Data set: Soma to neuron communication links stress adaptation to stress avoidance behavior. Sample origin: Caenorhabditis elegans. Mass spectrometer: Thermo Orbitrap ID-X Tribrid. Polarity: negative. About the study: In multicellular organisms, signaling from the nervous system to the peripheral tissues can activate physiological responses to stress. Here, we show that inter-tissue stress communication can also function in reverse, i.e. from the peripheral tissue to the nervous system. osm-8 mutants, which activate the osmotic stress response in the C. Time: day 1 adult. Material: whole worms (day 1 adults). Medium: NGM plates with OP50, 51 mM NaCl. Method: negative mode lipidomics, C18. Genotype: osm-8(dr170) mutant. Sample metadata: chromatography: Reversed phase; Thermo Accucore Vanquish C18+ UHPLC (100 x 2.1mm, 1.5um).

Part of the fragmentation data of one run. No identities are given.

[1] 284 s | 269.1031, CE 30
<m_z>97.066</m_z>
<int>100.0</int>

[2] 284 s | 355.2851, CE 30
<m_z>355.283 59.014 198.175 138.987 197.044</m_z>
<int>100.0 80.4 47.8 42.8 42.5</int>

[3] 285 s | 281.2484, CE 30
<m_z>281.249 281.183 281.331 281.141</m_z>
<int>100.0 0.8 0.7 0.7</int>

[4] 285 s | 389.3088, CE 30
<m_z>59.014 113.062 87.009 58.508 80.601 62.834 60.272</m_z>
<int>100.0 6.2 6.0 5.0 4.5 4.2 4.0</int>

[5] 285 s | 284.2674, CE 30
<m_z>284.268 59.014 87.009 136.260 54.194</m_z>
<int>100.0 12.1 9.3 7.6 6.7</int>

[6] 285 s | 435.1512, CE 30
<m_z>435.151 255.234 59.014 53.051 113.852</m_z>
<int>100.0 18.5 6.7 4.4 4.3</int>

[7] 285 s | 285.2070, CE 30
<m_z>285.209 59.014 121.030 87.009 194.949</m_z>
<int>100.0 70.0 46.7 30.7 26.4</int>

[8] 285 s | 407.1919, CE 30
<m_z>58.811 407.196 59.014 108.518</m_z>
<int>100.0 91.0 88.0 76.4</int>

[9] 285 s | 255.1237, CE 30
<m_z>255.233 255.202 255.161 255.287 255.301</m_z>
<int>100.0 3.3 0.7 0.5 0.5</int>

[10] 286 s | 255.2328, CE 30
<m_z>255.233 255.201 255.304 255.162 255.123 255.287</m_z>
<int>100.0 3.6 0.8 0.7 0.5 0.5</int>

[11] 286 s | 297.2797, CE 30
<m_z>297.282 80.732 75.575 58.589 282.508</m_z>
<int>100.0 10.6 10.2 9.4 9.2</int>

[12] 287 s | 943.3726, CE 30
<m_z>295.266 131.891 239.427 189.588</m_z>
<int>100.0 80.6 77.1 68.9</int>

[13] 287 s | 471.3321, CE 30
<m_z>113.024 59.014 61.988 215.874 295.012 69.035 244.041 377.872 390.183</m_z>
<int>100.0 96.5 71.0 66.5 57.3 57.2 57.1 48.0 43.9</int>

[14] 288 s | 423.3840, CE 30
<m_z>423.385 359.780 272.229 54.563 131.253 188.496</m_z>
<int>100.0 2.3 2.1 2.1 2.1 2.0</int>

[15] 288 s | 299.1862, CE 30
<m_z>217.004 299.188 59.014 125.062 115.143</m_z>
<int>100.0 85.4 82.2 29.3 26.3</int>

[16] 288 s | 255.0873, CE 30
<m_z>255.233 255.162 255.304 255.287</m_z>
<int>100.0 0.7 0.7 0.6</int>

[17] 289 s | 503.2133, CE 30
<m_z>503.214 59.014 155.339</m_z>
<int>100.0 32.4 9.0</int>

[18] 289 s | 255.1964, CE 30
<m_z>255.233 255.303 255.162 255.287</m_z>
<int>100.0 0.7 0.6 0.6</int>

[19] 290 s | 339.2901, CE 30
<m_z>339.293 257.240 59.014 61.988 134.867 191.094</m_z>
<int>100.0 29.1 15.9 13.0 9.7 9.6</int>

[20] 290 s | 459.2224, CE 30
<m_z>59.014 113.061 451.060 85.029 78.072</m_z>
<int>100.0 27.5 27.4 26.1 25.1</int>

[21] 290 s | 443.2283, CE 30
<m_z>59.014 61.989 107.794 67.478 187.595 164.291 107.686 198.378</m_z>
<int>100.0 45.6 29.6 26.5 25.4 24.5 23.5 22.3</int>

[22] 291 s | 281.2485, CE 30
<m_z>281.249 281.183 281.140 281.330</m_z>
<int>100.0 0.9 0.8 0.7</int>

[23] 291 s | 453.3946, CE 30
<m_z>453.398 61.988 435.388 59.014 305.006 159.102 369.052 138.904 57.034 141.815</m_z>
<int>100.0 12.8 10.2 9.9 6.0 5.7 5.5 5.5 5.5 4.5</int>

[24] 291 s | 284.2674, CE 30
<m_z>284.268 59.014 87.009 61.806</m_z>
<int>100.0 11.1 8.7 7.8</int>

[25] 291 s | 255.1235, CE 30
<m_z>255.233 255.303 255.163 255.287</m_z>
<int>100.0 0.7 0.5 0.5</int>

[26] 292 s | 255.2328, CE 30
<m_z>255.233 255.304 255.163 255.287</m_z>
<int>100.0 0.7 0.6 0.5</int>

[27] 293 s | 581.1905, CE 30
<m_z>563.179 421.100 564.181 220.902 515.916 306.775</m_z>
<int>100.0 91.4 16.8 7.5 7.2 6.7</int>

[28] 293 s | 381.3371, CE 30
<m_z>381.340 61.988 217.004 284.845</m_z>
<int>100.0 21.7 16.7 12.8</int>

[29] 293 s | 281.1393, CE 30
<m_z>281.249</m_z>
<int>100.0</int>

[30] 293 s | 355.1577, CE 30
<m_z>355.159 116.928 59.014 311.167 178.890 173.226</m_z>
<int>100.0 35.1 14.3 9.1 8.2 7.6</int>

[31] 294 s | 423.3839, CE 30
<m_z>423.385 61.988 67.996 62.091 57.034</m_z>
<int>100.0 5.6 3.0 2.8 2.6</int>

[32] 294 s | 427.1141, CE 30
<m_z>395.125 59.014 156.895 57.034</m_z>
<int>100.0 20.0 9.3 7.7</int>

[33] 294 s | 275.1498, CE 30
<m_z>275.152 59.014 87.009 143.071 57.035 72.089</m_z>
<int>100.0 86.3 42.0 35.9 27.1 23.1</int>

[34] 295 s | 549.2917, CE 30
<m_z>61.988 99.045 255.233 113.061 59.014 389.390 469.451</m_z>
<int>100.0 76.3 57.9 55.0 52.1 51.7 50.2</int>

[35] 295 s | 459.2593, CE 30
<m_z>59.014 61.988 84.028 296.077 132.956 218.892</m_z>
<int>100.0 23.5 22.9 22.3 20.2 19.1</int>

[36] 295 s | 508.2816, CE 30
<m_z>311.296 508.282 61.988 69.036</m_z>
<int>100.0 60.8 59.0 13.0</int>

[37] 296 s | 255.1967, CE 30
<m_z>255.233 255.163</m_z>
<int>100.0 0.6</int>

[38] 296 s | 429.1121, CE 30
<m_z>59.014 397.124 87.009</m_z>
<int>100.0 40.0 37.1</int>

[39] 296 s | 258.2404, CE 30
<m_z>258.241 87.009 59.014 173.046 134.060 99.045 154.095 196.060</m_z>
<int>100.0 57.6 23.4 20.2 18.6 18.4 16.9 16.5</int>

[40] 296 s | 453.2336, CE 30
<m_z>59.014 396.231 61.988 335.236 71.094 302.815</m_z>
<int>100.0 98.5 88.6 67.6 65.6 62.7</int>

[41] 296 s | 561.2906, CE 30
<m_z>213.743 133.780 62.363 128.244 409.299 195.567 337.376 135.220</m_z>
<int>100.0 99.9 98.5 98.1 96.5 93.8 93.0 90.0</int>

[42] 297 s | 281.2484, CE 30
<m_z>281.249 281.168 281.330 281.312</m_z>
<int>100.0 0.7 0.6 0.5</int>

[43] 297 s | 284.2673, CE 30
<m_z>284.267 115.279 229.390 68.832 121.030 150.909</m_z>
<int>100.0 5.1 5.0 4.9 4.7 4.7</int>

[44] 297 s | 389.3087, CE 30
<m_z>59.014 87.009 57.034</m_z>
<int>100.0 9.5 5.2</int>

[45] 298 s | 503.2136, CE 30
<m_z>503.213 59.014 87.009 69.102 108.067</m_z>
<int>100.0 59.0 28.7 22.7 22.4</int>

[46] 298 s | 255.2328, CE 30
<m_z>255.233 255.203 255.304 255.161 255.287</m_z>
<int>100.0 2.9 0.7 0.7 0.6</int>

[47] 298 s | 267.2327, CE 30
<m_z>267.232 257.961</m_z>
<int>100.0 4.8</int>

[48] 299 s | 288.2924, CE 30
<m_z>59.014 288.292 227.973 203.974 228.981 185.962 87.009</m_z>
<int>100.0 30.1 13.6 8.1 6.5 4.0 3.1</int>

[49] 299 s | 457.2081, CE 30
<m_z>59.014 281.250 425.138 457.207 113.061</m_z>
<int>100.0 69.7 46.0 28.7 26.1</int>

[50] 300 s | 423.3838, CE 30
<m_z>423.385 61.988 117.123 328.120 256.860</m_z>
<int>100.0 2.7 2.4 2.1 2.1</int>

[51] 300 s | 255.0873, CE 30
<m_z>255.233 255.202 255.162 255.304 255.287</m_z>
<int>100.0 3.2 0.7 0.7 0.5</int>
